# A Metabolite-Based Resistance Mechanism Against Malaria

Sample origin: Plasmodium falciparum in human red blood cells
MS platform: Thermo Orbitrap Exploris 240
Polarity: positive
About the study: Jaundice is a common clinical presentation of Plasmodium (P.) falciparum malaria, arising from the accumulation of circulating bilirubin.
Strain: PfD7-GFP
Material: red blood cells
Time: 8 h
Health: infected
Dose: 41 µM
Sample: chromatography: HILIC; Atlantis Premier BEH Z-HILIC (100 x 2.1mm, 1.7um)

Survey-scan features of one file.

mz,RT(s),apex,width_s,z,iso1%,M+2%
357.2377,714,6.1e4,9,-,-,-
134.0446,715,5.0e5,9,-,-,-
482.0913,715,4.5e5,7,1,20,-
520.0380,715,8.2e4,7,-,-,-
432.0562,715,6.7e4,6,-,-,-
372.0392,716,1.8e5,15,-,-,-
486.1046,716,1.1e5,6,-,-,-
178.0085,716,8.3e4,7,-,-,-
205.0816,717,8.9e4,6,-,-,-
115.1228,719,5.3e5,21,-,-,-
194.1173,719,3.8e5,11,-,-,-
139.1228,719,3.4e5,22,1,10,-
184.1806,719,3.3e5,20,1,12,-
102.1275,719,2.6e5,351,-,-,-
182.1649,719,2.3e5,17,-,-,-
167.1540,719,2.0e5,17,-,-,-
336.1398,719,1.8e5,7,1,14,-
100.1118,719,1.6e5,240,-,-,-
114.0911,719,1.6e5,67,-,-,-
240.1803,719,1.5e5,23,-,-,-
131.1177,719,1.5e5,75,-,-,-
116.1068,719,1.3e5,19,-,-,-
156.1493,719,1.3e5,7,-,-,-
157.1333,719,1.2e5,114,-,-,-
117.1385,719,1.0e5,23,-,-,-
143.1541,719,1.0e5,23,-,-,-
159.1489,719,8.3e4,8,-,-,-
210.1962,719,7.6e4,61,-,-,-
144.1381,719,7.6e4,11,-,-,-
75.0933,719,6.3e4,31,-,-,-
759.3013,719,6.3e4,10,-,-,-
145.1698,719,5.8e4,7,-,-,-
619.3527,720,3.6e5,26,-,-,-
249.1079,720,3.5e5,7,1,10,-
284.2064,720,1.2e5,67,-,-,-
374.3009,720,1.0e5,10,1,23,-
757.2007,720,5.6e4,8,-,-,-
797.0525,721,1.3e5,6,-,-,-
300.2013,722,1.2e5,337,-,-,-
620.0213,722,8.0e4,9,-,-,-
799.2108,724,5.7e4,7,-,-,-
526.1051,725,9.8e4,9,-,-,-
156.0719,725,6.2e4,7,-,-,-
504.1234,726,2.5e5,9,1,15,-
175.1439,727,3.8e5,6,1,10,-
619.0184,727,3.3e5,30,-,-,-
200.0404,727,1.6e5,10,-,-,-
194.0324,727,1.3e5,6,-,-,-
240.0289,727,7.5e4,10,-,-,-
203.2228,727,7.1e4,9,-,-,-
216.0143,727,6.1e4,8,-,-,-
178.0585,728,5.7e5,8,1,7,-
110.0711,728,4.4e5,11,1,8,-
157.0736,728,1.7e5,8,-,-,-
274.1032,728,1.3e5,7,-,-,-
161.0933,728,1.3e5,10,-,-,-
254.9935,728,1.0e5,9,-,-,-
258.0017,728,1.0e5,9,-,-,-
843.7229,728,6.2e4,3,-,-,-
115.0879,729,2.7e5,10,-,-,-
305.3027,729,2.0e5,254,-,-,-
184.0786,729,1.3e5,8,-,-,-
797.4224,729,8.1e4,11,-,-,-
490.2502,729,2.5e5,7,1,22,-
306.1292,729,1.0e5,6,-,-,-
759.5517,729,8.5e4,12,-,-,-
843.5565,729,6.9e4,5,-,-,-
189.1530,730,1.9e5,11,-,-,-
890.4700,730,1.1e5,10,-,-,-
73.7910,730,1.1e5,5,-,-,-
111.0551,730,8.0e4,15,-,-,-
842.4424,730,5.9e4,17,-,-,-
797.5279,730,5.7e4,7,-,-,-
797.2113,731,2.3e5,19,-,-,-
139.1189,731,6.3e4,286,-,-,-
189.1516,731,6.0e4,11,-,-,-
173.0782,731,5.9e4,57,-,-,-
757.4019,732,1.3e5,6,-,-,-
890.4109,732,1.1e5,6,-,-,-
84.0806,732,7.0e4,19,-,-,-
438.3783,732,6.5e4,142,-,-,-
130.0861,733,3.5e5,9,-,-,-
797.0002,733,1.8e5,4,-,-,-
103.1228,733,8.7e4,57,-,-,-
69.0446,733,7.5e4,153,-,-,-
840.4439,733,6.5e4,7,-,-,-
841.1673,734,2.2e5,6,2,51,-
574.0938,734,1.5e5,9,-,-,-
892.9980,734,5.7e4,7,-,-,-
482.4045,734,5.5e4,139,-,-,-
73.7910,735,5.0e5,5,-,-,-
74.0955,735,2.7e5,5,-,-,-
797.3698,735,1.0e5,3,-,-,-
799.4737,735,6.6e4,16,-,-,-
887.9947,736,8.1e4,5,-,-,-
74.0981,736,6.5e4,8,-,-,-
843.8338,736,6.2e4,12,-,-,-
844.7177,736,6.1e4,6,-,-,-
664.1452,737,1.3e5,9,-,-,-
73.9022,737,1.3e5,7,-,-,-
